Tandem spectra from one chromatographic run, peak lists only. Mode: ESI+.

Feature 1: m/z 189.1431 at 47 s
strong (>30%): 143.1174 132.1019
medium (5-30%): 167.9809 133.1042 120.0822
weak (<5%): 164.9065

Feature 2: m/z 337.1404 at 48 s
strong (>30%): 272.1715 249.1608 226.1577 149.0633
medium (5-30%): 335.1862 320.9945 317.2014 295.9897 293.1711 291.0100 275.1689 274.2264 266.0800 255.0342 254.1682 249.1220 248.7769 247.0833 239.9815 234.0770 234.0284 227.1181 226.1812 224.1138 217.0802 183.1012 181.0831 181.0488 175.1178 155.0795 137.0570 135.1018 120.0818

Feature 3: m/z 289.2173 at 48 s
strong (>30%): 272.1593 255.1333
medium (5-30%): 275.1021 275.0435 273.1653 265.9794 256.1420 247.0998 246.1832 242.1299 229.1501 229.0428 226.1528 209.1323 208.0426 195.0715 173.1288 170.0592 159.0918 157.0842 153.0561 151.0368 141.0897 135.0452 132.1033 132.0793 130.0647 127.0741 120.0797 117.0558 115.0884 115.0520 114.0548 113.0703 106.0859 103.0607

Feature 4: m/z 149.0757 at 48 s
strong (>30%): 105.0339
medium (5-30%): 130.0033 127.0159 111.0428 106.0390

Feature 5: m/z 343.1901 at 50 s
strong (>30%): 163.0752 105.0340
medium (5-30%): 227.0970 164.0811
weak (<5%): 340.1876 288.1476 240.2309 240.1292 197.0814 157.1015

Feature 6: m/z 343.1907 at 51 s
strong (>30%): 163.0756 105.0334
medium (5-30%): 164.0778 106.0376

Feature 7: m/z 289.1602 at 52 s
strong (>30%): 257.1721 230.0839 177.0873 169.0657 144.0548 132.0878
medium (5-30%): 275.1126 275.0466 271.2285 271.1189 271.0452 269.1076 231.0835 212.0716 201.1239 195.0534 184.0977 183.0311 181.0888 169.0166 167.0476 163.0757 159.0638 157.0815 156.0517 149.0559 146.0589 142.0666 140.0430 130.0655 129.0676 115.0548 107.0875 105.0705 105.0379

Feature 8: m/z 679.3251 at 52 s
strong (>30%): 365.1360 337.1046
medium (5-30%): 366.1402 338.1074
weak (<5%): 541.9595 533.9772 525.0605 490.1972 436.0986 362.1746 327.2114 327.0711 319.2192 205.0508

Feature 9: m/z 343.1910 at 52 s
strong (>30%): 163.0750
medium (5-30%): 164.0769 105.0338

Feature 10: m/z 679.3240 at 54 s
strong (>30%): 366.1372 365.1344 337.1022
medium (5-30%): 338.1108
weak (<5%): 575.1197 533.3342 475.1673 368.1584 367.1388 365.9073 331.1143 182.0774 110.0707

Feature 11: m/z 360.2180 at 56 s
strong (>30%): 163.0755
medium (5-30%): 164.0786 105.0323

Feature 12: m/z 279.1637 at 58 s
strong (>30%): 136.0751 116.0697
medium (5-30%): 262.1056 245.1515 245.0093 243.0898 237.0575 236.9970 234.0860 234.0100 221.1177 219.0550 211.0738 196.0974 192.0757 186.0859 149.0972 149.0235 147.0464 137.0784 125.0609 121.0650 119.0499 118.0645 117.0080 114.0534 112.9871 107.0484 105.0304 91.0523
weak (<5%): 174.0938 146.0637 135.0556 122.0682 95.0832 81.0542

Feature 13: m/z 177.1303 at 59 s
strong (>30%): 141.0912 97.0633
medium (5-30%): 175.1296 175.1111 161.0584 159.0487 157.0192 150.0479 147.0408 145.0179 143.9544 142.0948 136.0416 133.9856 124.0863 123.0820 119.0491 116.9735 115.9073 106.9908 99.0804 98.0666 96.0920 95.0874

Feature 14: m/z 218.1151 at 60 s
strong (>30%): 209.0531 199.1213 199.1017 195.0468 191.0794 189.0402 185.9286 185.0797 183.0956 179.0627 176.0780 174.1013 173.0490 172.0817 165.0646 158.0715 146.0814 145.0787 139.0753 139.0495 138.0899 133.0758 128.0486 127.0718 117.0703 110.0733 107.0834 106.0346 105.0073
medium (5-30%): 197.0086 120.0819

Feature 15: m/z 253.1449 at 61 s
strong (>30%): 207.1109 166.0853
medium (5-30%): 251.1469 239.1321 237.1531 236.1316 235.1074 232.0615 231.9293 223.0859 220.1284 219.0619 217.0976 205.0168 201.0789 198.1256 195.9109 193.9955 191.0520 180.0496 173.0076 168.1106 167.0874 163.0766 158.0649 150.0918 149.0244 147.0650 141.0282 135.9396 121.0861 121.0380 120.0815 111.0093 104.0480 103.0544

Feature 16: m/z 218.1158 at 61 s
strong (>30%): 215.0294 203.0277 194.0093 191.0607 189.0457 185.0853 174.1021 158.0699 145.0746 132.0686 128.9840 123.0763 122.0572 115.0570 105.0322
medium (5-30%): 213.1058 211.0732 199.0148 194.9440 190.0448 185.0135 184.1093 183.1038 173.0425 172.0860 167.0659 161.0989 160.9979 148.0963 146.0805 146.0421 133.0552 124.0244 121.0861 121.0226 93.0450

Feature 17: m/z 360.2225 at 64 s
strong (>30%): 163.0749
medium (5-30%): 164.0785 105.0327
weak (<5%): 345.3185 325.3116 244.0640 239.0612 224.0839 223.1058 199.0540 181.0460 149.0559 106.0352

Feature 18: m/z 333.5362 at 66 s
strong (>30%): 149.0585
medium (5-30%): 150.0615 106.0367 105.0321
weak (<5%): 315.1201

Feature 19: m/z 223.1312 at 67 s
strong (>30%): 166.0862 120.0798
medium (5-30%): 177.0998 167.0866 121.0832 103.0540 102.0479
weak (<5%): 187.0962

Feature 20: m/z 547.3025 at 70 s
strong (>30%): 205.0966 188.0707 146.0596
medium (5-30%): 337.1028 206.0994 170.0597 159.0893 144.0804 132.0813 118.0655
weak (<5%): 189.0723 147.0626

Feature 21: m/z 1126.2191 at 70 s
strong (>30%): 922.0110 205.0969 188.0697
medium (5-30%): 1088.8857 924.0232 923.0207 789.9974 677.9770 207.1038 206.1000 189.0730 170.0582 146.0592 144.0785 118.0642
weak (<5%): 753.6797 707.7133 568.9954 482.5071 204.8802 190.0833 146.0349 132.0778 115.0549

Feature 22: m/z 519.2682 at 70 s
strong (>30%): 205.0968 188.0696 146.0598
medium (5-30%): 206.1003 189.0753 170.0585 159.0900 144.0801 118.0651
weak (<5%): 337.1064 147.0606 132.0804

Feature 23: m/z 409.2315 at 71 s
strong (>30%): 205.0978 188.0699 146.0597 118.0651
medium (5-30%): 207.1087 206.1019 204.8118 170.0611 159.0920 147.0643 145.0834 144.0824 143.0723 142.0649 132.0805 130.0648 116.0615 115.0545
weak (<5%): 396.1534 390.1416 327.1072 256.1053 239.0773 209.1222 203.0874 171.0637 171.0388 160.0735 155.0602 133.0850

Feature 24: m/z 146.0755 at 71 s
strong (>30%): 144.0802 118.0655
medium (5-30%): 144.0403 143.0697 142.0646 130.9696 129.0450 119.0699 119.0405 119.0166 117.0573 116.0605 115.0525 105.0334 91.0548 89.0406
weak (<5%): 127.0584 126.0296 100.0752 92.0467

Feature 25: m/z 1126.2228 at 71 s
strong (>30%): 922.0090 205.0965 188.0704
medium (5-30%): 924.9885 924.0139 923.0161 789.9888 742.7700 619.0845 603.7269 517.1365 409.1857 250.9169 207.1001 206.0975 190.0832 189.0740 159.0914 147.0650 146.0560 144.0809 118.0656
weak (<5%): 925.0490 922.1367 716.0466 623.7830 562.1392 524.0544 482.0659 440.9826 249.0654 123.0432

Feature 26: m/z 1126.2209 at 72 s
strong (>30%): 922.0121 205.0965 188.0704
medium (5-30%): 924.0193 923.0120 881.8041 830.0705 791.6010 790.9868 790.0040 762.6735 677.9825 673.2245 567.1468 545.9566 539.0659 407.3108 207.1013 206.1016 190.0750 189.0764 159.0903 146.0610 144.0784 131.0674 130.0648 117.0531 100.9162

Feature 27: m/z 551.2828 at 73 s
strong (>30%): 205.0962 188.0695 146.0589
medium (5-30%): 498.1614 494.2286 461.9124 385.0411 365.1257 347.9391 338.1116 337.1051 315.0447 276.0597 244.7322 244.1230 237.9772 237.1275 227.9605 227.0249 224.9835 215.0488 207.1257 207.1025 206.0993 190.0756 189.0738 167.0681 166.0839 159.0900 147.0632 146.0852 144.0804 143.0735 118.0646 117.0552 115.9607

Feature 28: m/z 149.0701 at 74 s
strong (>30%): 105.0333
medium (5-30%): 140.0406 139.0307 132.0050 129.0404 122.0330 121.0620 119.0665 118.0660 106.0346 93.0699

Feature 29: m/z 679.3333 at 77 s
strong (>30%): 365.1347 337.1043
medium (5-30%): 367.1444 366.1403 338.1076
weak (<5%): 365.1889 116.0465

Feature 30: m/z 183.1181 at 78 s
strong (>30%): 167.1049 141.9563 125.0596 123.0416 97.9692
medium (5-30%): 181.1183 177.0741 172.9892 167.1376 167.0399 166.0909 165.0860 161.0383 160.9853 159.9699 155.0711 154.9384 153.0609 152.0442 147.1131 143.9973 141.0919 140.9786 139.9630 137.0569 126.0608 125.9849 123.0785 122.0308 117.9799 113.9591 111.0805 109.0364 107.0484 105.0338 99.9666

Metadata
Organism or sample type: Homo sapiens
Acquired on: maXis
Sample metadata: material: skin swab
Study: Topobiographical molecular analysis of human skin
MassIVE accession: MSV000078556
